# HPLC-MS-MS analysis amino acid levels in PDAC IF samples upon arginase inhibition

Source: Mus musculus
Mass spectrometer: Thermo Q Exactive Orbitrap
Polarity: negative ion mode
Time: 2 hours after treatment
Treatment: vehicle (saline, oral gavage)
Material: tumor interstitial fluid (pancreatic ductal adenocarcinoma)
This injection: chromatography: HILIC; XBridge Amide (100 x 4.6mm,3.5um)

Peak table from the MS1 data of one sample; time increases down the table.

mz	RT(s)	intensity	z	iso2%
398.0317	852	1.7e4	-	-
166.0511	852	1.7e4	-	-
268.7789	853	6.9e4	-	-
130.0925	853	2.1e4	-	-
89.0147	855	6.3e4	-	-
75.0089	856	5.0e5	1	-
126.9051	856	3.3e5	-	-
180.8404	856	7.6e4	-	-
279.9969	856	2.8e4	-	-
329.9590	856	1.6e4	-	-
124.0405	858	4.8e5	-	-
73.0296	858	4.0e5	-	-
142.9987	858	4.3e4	-	-
277.1810	858	1.8e4	-	-
258.9570	858	1.8e4	-	-
276.9318	858	1.7e4	-	-
360.7150	858	1.6e4	-	-
89.0557	859	8.2e4	-	-
390.2949	859	1.8e4	-	-
154.0511	859	1.8e4	-	-
182.8372	859	1.7e4	-	-
270.8981	859	1.6e4	-	-
141.0228	861	5.1e4	-	-
310.9023	861	2.2e4	-	-
121.0138	861	1.9e4	-	-
252.9785	862	3.3e5	-	-
293.0286	862	2.2e5	-	-
278.0006	862	1.6e5	-	-
89.0022	862	1.0e5	-	-
251.9805	862	8.0e4	-	-
320.0478	862	6.0e4	-	-
313.9311	862	4.0e4	-	-
355.9783	862	2.9e4	-	-
253.9776	862	2.9e4	-	-
278.9999	862	1.6e4	-	-
250.9817	864	8.0e5	-	-
328.9592	864	9.8e4	-	-
295.0256	864	8.2e4	-	-
330.9558	864	6.6e4	-	-
61.9891	864	6.1e4	-	-
195.9059	864	2.4e4	-	-
371.0063	864	2.1e4	-	-
119.0172	866	7.0e5	-	-
124.0404	866	4.3e5	-	-
141.0117	866	4.9e4	-	-
272.8832	866	2.3e4	-	-
130.0904	867	3.8e4	-	-
89.0559	869	8.3e4	-	-
92.0346	872	1.8e5	-	-
154.9968	872	1.9e4	-	-
154.9953	873	2.1e4	-	-
89.4172	873	1.6e4	-	-
88.9361	875	3.0e4	-	-
89.0383	875	2.6e4	-	-
163.0402	875	1.7e4	-	-
75.0089	878	5.0e5	-	-
89.0477	878	1.0e5	-	-
125.9002	879	7.2e4	-	-
89.0150	881	5.6e4	-	-
108.0455	881	1.7e4	-	-
89.0221	882	2.5e5	-	-
92.0346	882	2.1e5	-	-
156.9842	882	2.9e4	-	-
76.9701	884	2.0e4	-	-
114.9363	887	5.8e4	-	-
119.0386	887	3.3e4	-	-
227.9900	887	2.0e4	-	-
155.0084	887	2.0e4	-	-
75.0089	891	5.4e5	-	-
